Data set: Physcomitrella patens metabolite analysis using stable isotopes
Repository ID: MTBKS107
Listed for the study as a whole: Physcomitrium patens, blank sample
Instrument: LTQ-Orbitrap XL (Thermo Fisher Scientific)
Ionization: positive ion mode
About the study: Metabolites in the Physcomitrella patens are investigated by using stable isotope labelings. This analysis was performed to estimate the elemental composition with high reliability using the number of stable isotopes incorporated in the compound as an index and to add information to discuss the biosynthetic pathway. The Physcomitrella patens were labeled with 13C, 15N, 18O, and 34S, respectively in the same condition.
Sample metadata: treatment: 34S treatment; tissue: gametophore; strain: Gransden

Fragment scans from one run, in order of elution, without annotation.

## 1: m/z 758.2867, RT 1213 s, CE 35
472.2212 <9>
480.2085 <10>
521.2868 <4>
589.2361 <7>
593.3190 <5>
607.2620 <9>
617.2099 <38>
618.2166 <16>
619.2982 <4>
635.1475 <76>
636.2023 <37>
637.2626 <7>
711.2338 <5>
712.2679 <9>
721.2769 <7>
722.3947 <15>
739.2006 <51>
740.1889 <100>

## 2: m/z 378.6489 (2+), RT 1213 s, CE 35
138.1645 <3>
304.2745 <10>
309.1089 <4>
318.2648 <20>
334.1992 <5>
341.7888 <6>
355.8081 <11>
364.7770 <100>
369.6322 <31>
370.2566 <3>
591.1628 <5>
635.2487 <2>

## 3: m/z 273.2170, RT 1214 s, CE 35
82.9383 <5>
87.1019 <5>
112.0808 <80>
113.0811 <11>
114.1341 <3>
129.9902 <76>
131.0460 <8>
132.1271 <67>
133.1252 <7>
168.1274 <22>
186.1357 <100>
187.1420 <14>
214.0513 <10>
227.2608 <87>
228.2866 <7>
252.9423 <3>
254.0178 <2>
256.2761 <6>

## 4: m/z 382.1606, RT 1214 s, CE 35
320.1837 <14>
338.2380 <100>

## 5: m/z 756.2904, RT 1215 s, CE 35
261.1286 <2>
398.2758 <2>
454.2670 <3>
472.1684 <8>
480.1981 <9>
498.2178 <2>
519.2220 <4>
589.2239 <5>
591.2291 <5>
607.1782 <8>
617.2069 <35>
635.1589 <69>
710.1944 <11>
720.2855 <17>
728.3870 <2>
738.1642 <100>

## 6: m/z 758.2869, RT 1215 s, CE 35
454.2341 <4>
472.2084 <8>
480.1569 <10>
589.2906 <6>
593.1865 <5>
607.2524 <8>
617.2145 <34>
618.2125 <13>
619.3218 <4>
635.1192 <72>
636.2209 <34>
637.2381 <7>
711.3707 <6>
712.2662 <8>
721.2269 <7>
722.2441 <17>
739.2491 <53>
740.2554 <100>

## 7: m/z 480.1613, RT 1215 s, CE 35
180.0905 <3>
261.2223 <3>
309.0297 <100>
311.0954 <5>
333.2231 <3>
418.1901 <9>
434.3513 <2>
444.2164 <5>
462.0785 <36>
470.5184 <2>
471.2276 <7>

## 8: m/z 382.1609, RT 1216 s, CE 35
320.2083 <16>
321.2121 <3>
338.2684 <100>
339.2422 <16>

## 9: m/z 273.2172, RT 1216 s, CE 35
83.0061 <3>
86.0481 <72>
112.0368 <66>
130.0981 <70>
132.1259 <69>
168.1295 <16>
172.1823 <4>
186.0873 <100>
214.0543 <10>
227.2681 <89>

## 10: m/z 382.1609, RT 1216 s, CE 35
320.3020 <15>
321.2805 <8>
338.2443 <100>
339.2471 <52>

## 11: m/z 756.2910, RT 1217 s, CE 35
261.2589 <2>
454.1462 <3>
472.2492 <8>
480.2696 <10>
498.2071 <3>
519.2783 <4>
589.2498 <6>
591.0129 <6>
607.1816 <7>
617.2012 <34>
635.1365 <65>
710.3131 <10>
720.2649 <17>
738.1860 <100>

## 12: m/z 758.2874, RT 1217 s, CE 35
454.3042 <4>
472.2327 <7>
480.2048 <11>
521.2281 <4>
589.1794 <6>
593.2352 <5>
607.1947 <7>
617.1705 <34>
618.2767 <11>
635.1322 <61>
636.1650 <27>
637.1284 <5>
711.4911 <5>
712.2326 <8>
721.2465 <7>
722.2805 <18>
739.2258 <55>
740.2244 <100>

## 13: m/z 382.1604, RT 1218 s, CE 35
320.2217 <18>
321.2133 <3>
338.1931 <100>
339.2378 <18>

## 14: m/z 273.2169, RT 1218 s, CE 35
86.0852 <69>
112.1059 <55>
130.0260 <72>
132.1763 <59>
157.9306 <3>
168.0907 <15>
172.1398 <8>
186.1455 <100>
196.1478 <4>
214.2260 <9>
227.2703 <90>
255.2838 <2>

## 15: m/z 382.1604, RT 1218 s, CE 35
320.2542 <9>
321.2668 <17>
338.2786 <49>
339.2265 <100>

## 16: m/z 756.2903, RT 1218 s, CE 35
261.1955 <2>
398.2148 <2>
454.2916 <3>
472.2867 <6>
480.2008 <10>
498.0771 <2>
519.2494 <5>
573.2412 <2>
589.2014 <4>
591.4210 <4>
607.2207 <8>
617.1630 <34>
635.1466 <64>
692.3989 <2>
710.2123 <10>
720.2198 <17>
738.2328 <100>

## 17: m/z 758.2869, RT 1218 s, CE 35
454.2486 <4>
472.2653 <7>
480.1642 <11>
589.2239 <5>
593.1573 <5>
607.1612 <7>
617.1793 <35>
618.2179 <13>
619.2700 <4>
635.1514 <63>
636.2100 <25>
637.1862 <4>
711.3405 <5>
712.2838 <10>
721.2363 <8>
722.2509 <18>
739.2306 <50>
740.2342 <100>

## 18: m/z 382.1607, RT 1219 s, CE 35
320.2819 <18>
321.2798 <2>
338.1512 <100>
339.1827 <18>

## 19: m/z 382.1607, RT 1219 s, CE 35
320.3281 <18>
321.2712 <11>
338.2241 <100>
339.2179 <72>

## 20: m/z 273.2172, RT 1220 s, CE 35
112.1461 <55>
114.1373 <5>
130.0009 <67>
132.1637 <61>
168.0982 <23>
172.1541 <5>
186.1558 <100>
195.9432 <8>
214.1949 <13>
245.3061 <2>
255.0840 <5>

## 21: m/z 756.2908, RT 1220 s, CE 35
261.1980 <3>
398.2222 <3>
454.2571 <3>
472.1870 <7>
480.2029 <9>
498.1353 <2>
519.2980 <4>
573.1893 <3>
589.2253 <4>
591.1922 <5>
607.1888 <7>
617.1686 <32>
635.1157 <65>
692.2518 <2>
710.2086 <10>
720.2454 <19>
728.3393 <2>
738.1785 <100>

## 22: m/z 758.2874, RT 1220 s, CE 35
472.2303 <7>
480.1689 <10>
521.3356 <3>
589.2128 <5>
592.3242 <3>
593.3044 <5>
607.2008 <7>
617.2369 <35>
618.2552 <12>
635.1943 <63>
636.2200 <29>
637.2851 <5>
711.4357 <7>
712.2568 <7>
721.2451 <8>
722.2596 <16>
739.2674 <58>
740.2563 <100>

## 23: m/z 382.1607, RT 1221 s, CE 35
320.2402 <18>
321.2924 <3>
338.2397 <100>
339.2870 <18>

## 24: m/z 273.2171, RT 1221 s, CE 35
83.0785 <4>
86.0628 <57>
112.0108 <45>
130.0407 <62>
132.1375 <54>
158.0826 <3>
171.9673 <5>
186.0540 <100>
187.0955 <2>
196.1540 <5>
213.9697 <8>
227.2383 <73>
255.2150 <4>
264.9783 <2>

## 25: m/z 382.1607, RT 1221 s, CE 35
320.2965 <15>
321.2277 <9>
338.2982 <100>
339.2802 <52>

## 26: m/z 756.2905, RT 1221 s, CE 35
261.2342 <3>
398.1666 <2>
454.2164 <3>
472.1540 <7>
480.2132 <9>
519.1599 <3>
573.2346 <2>
589.2104 <6>
591.1691 <4>
607.2619 <7>
617.2158 <36>
634.6544 <5>
635.2551 <56>
710.2347 <11>
720.2325 <16>
738.1826 <100>

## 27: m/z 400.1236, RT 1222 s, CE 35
152.0864 <100>
364.1097 <4>
382.1328 <4>

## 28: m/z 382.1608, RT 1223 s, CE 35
320.2190 <17>
321.1965 <4>
338.2301 <100>
339.2243 <18>

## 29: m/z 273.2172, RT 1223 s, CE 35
86.0792 <60>
112.0752 <54>
114.1281 <9>
130.0826 <65>
132.0527 <52>
148.0632 <3>
168.1325 <18>
172.1769 <4>
186.1287 <100>
196.0726 <3>
213.1329 <3>
214.0580 <14>
227.2316 <72>
255.1684 <7>
264.2304 <4>
265.0959 <3>

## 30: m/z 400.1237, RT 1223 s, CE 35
152.0521 <100>
364.0824 <5>
382.1281 <3>
